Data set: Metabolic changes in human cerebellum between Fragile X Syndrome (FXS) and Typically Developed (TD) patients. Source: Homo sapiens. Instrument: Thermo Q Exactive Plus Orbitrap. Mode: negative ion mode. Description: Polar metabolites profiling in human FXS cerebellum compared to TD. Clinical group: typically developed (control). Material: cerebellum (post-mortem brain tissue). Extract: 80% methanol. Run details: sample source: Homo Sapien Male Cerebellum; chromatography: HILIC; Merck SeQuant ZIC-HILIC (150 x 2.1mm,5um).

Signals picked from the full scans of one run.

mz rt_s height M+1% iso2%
122.035 790 9.0e4 - -
120.056 790 7.4e4 - -
134.035 790 7.2e4 - -
136.051 790 6.7e4 - -
91.029 790 6.3e4 - -
186.078 790 6.1e4 - -
121.051 790 5.7e4 - -
175.062 790 5.5e4 - -
147.067 790 5.1e4 - -
118.040 790 5.1e4 - -
133.051 790 5.1e4 - -
189.077 790 4.9e4 - -
162.066 790 4.6e4 - -
105.045 790 4.6e4 - -
130.040 790 4.6e4 - -
107.024 790 4.2e4 - -
150.066 790 4.2e4 - -
138.066 790 2.3e4 - -
131.034 791 6.0e4 - -
116.923 791 2.9e4 - -
111.055 791 2.5e4 - -
114.055 791 2.3e4 - -
100.984 795 1.7e5 - -
116.931 795 3.4e4 - -
115.920 795 2.5e4 - -
146.024 797 2.2e5 - -
141.055 797 2.4e4 - -
84.008 801 1.5e5 - -
99.044 801 2.7e4 - -
115.039 804 1.7e5 - -
194.876 804 3.2e4 - -
152.923 804 3.0e4 - -
224.916 804 2.7e4 - -
136.050 806 4.6e4 - -
133.065 806 2.3e4 - -
91.029 807 4.8e4 - -
182.988 807 2.5e4 - -
131.034 809 4.1e4 - -
166.858 809 2.7e4 - -
116.923 811 2.9e4 - -
115.039 813 1.9e5 - -
162.959 813 6.4e4 - -
91.029 814 1.9e5 - -
163.062 814 1.9e5 - -
92.024 814 1.9e5 - -
134.035 814 1.9e5 - -
122.035 814 1.7e5 - -
98.023 814 1.6e5 - -
84.008 814 1.6e5 - -
175.062 814 1.4e5 - -
107.024 814 1.3e5 - -
121.051 814 1.3e5 - -
186.078 814 1.3e5 - -
120.056 814 1.2e5 - -
159.067 814 1.1e5 - -
157.051 814 1.1e5 - -
82.028 814 1.1e5 - -
124.051 814 1.1e5 - -
133.051 814 1.1e5 - -
150.066 814 1.1e5 - -
130.040 814 1.0e5 - -
108.019 814 1.0e5 - -
118.040 814 9.6e4 - -
95.024 814 9.6e4 - -
149.046 814 9.2e4 - -
147.067 814 9.2e4 - -
110.035 814 9.2e4 - -
177.077 814 9.1e4 - -
81.044 814 9.0e4 - -
202.073 814 8.9e4 - -
125.035 814 8.8e4 - -
105.045 814 8.7e4 - -
189.078 814 8.5e4 - -
162.066 814 8.4e4 - -
107.043 814 8.3e4 - -
152.046 814 7.6e4 - -
138.066 814 6.8e4 - -
187.062 814 6.5e4 - -
164.046 814 6.3e4 - -
198.078 814 6.0e4 - -
173.046 814 5.9e4 - -
184.062 814 5.6e4 - -
113.034 814 5.3e4 - -
166.061 814 5.2e4 - -
111.055 814 5.0e4 - -
119.024 814 5.0e4 - -
146.035 814 4.6e4 - -
134.071 814 4.6e4 - -
123.019 814 4.6e4 - -
146.071 814 4.5e4 - -
158.046 814 4.5e4 - -
228.089 814 4.4e4 - -
201.077 814 4.3e4 - -
190.073 814 4.2e4 - -
139.050 814 4.0e4 - -
150.030 814 4.0e4 - -
188.057 814 3.6e4 - -
214.072 814 3.6e4 - -
108.055 814 3.5e4 - -
112.050 814 3.5e4 - -
135.055 814 3.2e4 - -
138.030 814 3.2e4 - -
115.050 814 3.0e4 - -
140.046 814 2.9e4 - -
191.093 814 2.8e4 - -
213.089 814 2.8e4 - -
127.050 814 2.7e4 - -
126.030 814 2.7e4 - -
226.073 814 2.7e4 - -
151.050 814 2.6e4 - -
116.034 814 2.6e4 - -
225.089 814 2.6e4 - -
243.100 814 2.5e4 - -
229.084 814 2.4e4 - -
199.062 814 2.4e4 - -
183.066 814 2.3e4 - -
232.084 814 2.2e4 - -
191.019 816 2.2e4 - -
131.035 817 8.0e4 - -
230.105 817 2.4e4 - -
164.954 820 2.5e4 - -
115.039 822 1.9e5 - -
129.055 823 1.8e5 - -
99.007 823 2.4e4 - -
122.032 823 2.4e4 - -
138.019 823 2.3e4 - -
96.959 826 2.5e4 - -
96.976 826 2.5e4 - -
162.066 827 7.6e4 - -
124.050 827 6.4e4 - -
147.067 827 6.4e4 - -
202.073 827 6.2e4 - -
97.028 827 3.7e4 - -
118.008 827 2.5e4 - -
148.051 829 1.8e5 - -
92.928 829 1.8e5 - -
131.035 829 1.7e5 - -
122.035 829 1.6e5 - -
163.062 829 1.4e5 - -
136.051 829 1.3e5 - -
157.051 829 1.3e5 - -
134.035 829 1.3e5 - -
91.029 829 1.1e5 - -
130.040 829 1.1e5 - -
133.051 829 1.1e5 - -
175.062 829 1.1e5 - -
118.040 829 9.6e4 - -
186.078 829 9.5e4 - -
105.045 829 8.8e4 - -
121.051 829 8.7e4 - -
189.078 829 8.3e4 - -
108.019 829 7.3e4 - -
172.062 829 6.9e4 - -
149.046 829 5.4e4 - -
198.078 829 5.4e4 - -
177.077 829 5.2e4 - -
166.061 829 4.5e4 - -
136.918 829 4.5e4 - -
146.071 829 4.3e4 - -
225.089 829 3.6e4 - -
134.071 829 3.5e4 - -
135.055 829 3.4e4 - -
139.050 829 3.2e4 - -
226.073 829 3.0e4 - -
140.071 829 2.9e4 - -
243.100 829 2.8e4 - -
230.104 829 2.6e4 - -
210.892 829 2.5e4 - -
183.066 829 2.4e4 - -
241.084 829 2.3e4 - -
190.858 832 5.0e4 - -
197.154 832 2.4e4 - -
129.055 833 1.9e5 - -
124.039 833 2.4e4 - -
137.023 833 2.3e4 - -
115.039 836 1.9e5 - -
84.008 836 1.6e5 - -
166.858 836 2.9e4 - -
214.898 836 2.9e4 - -
116.932 838 3.2e4 - -
131.035 839 1.1e5 - -
149.046 839 5.1e4 - -
126.055 839 3.1e4 - -
135.894 839 2.4e4 - -
83.024 840 2.1e5 - -
114.933 840 2.0e5 - -
101.060 840 1.4e5 - -
136.051 840 1.3e5 - -
91.029 840 1.2e5 - -
118.040 840 8.4e4 - -
175.062 840 8.2e4 - -
147.067 840 6.4e4 - -
202.073 840 6.2e4 - -
189.077 840 6.2e4 - -
110.035 840 5.4e4 - -
125.034 840 5.2e4 - -
146.035 840 5.1e4 - -
152.046 840 4.5e4 - -
172.062 840 4.5e4 - -
173.046 840 4.3e4 - -
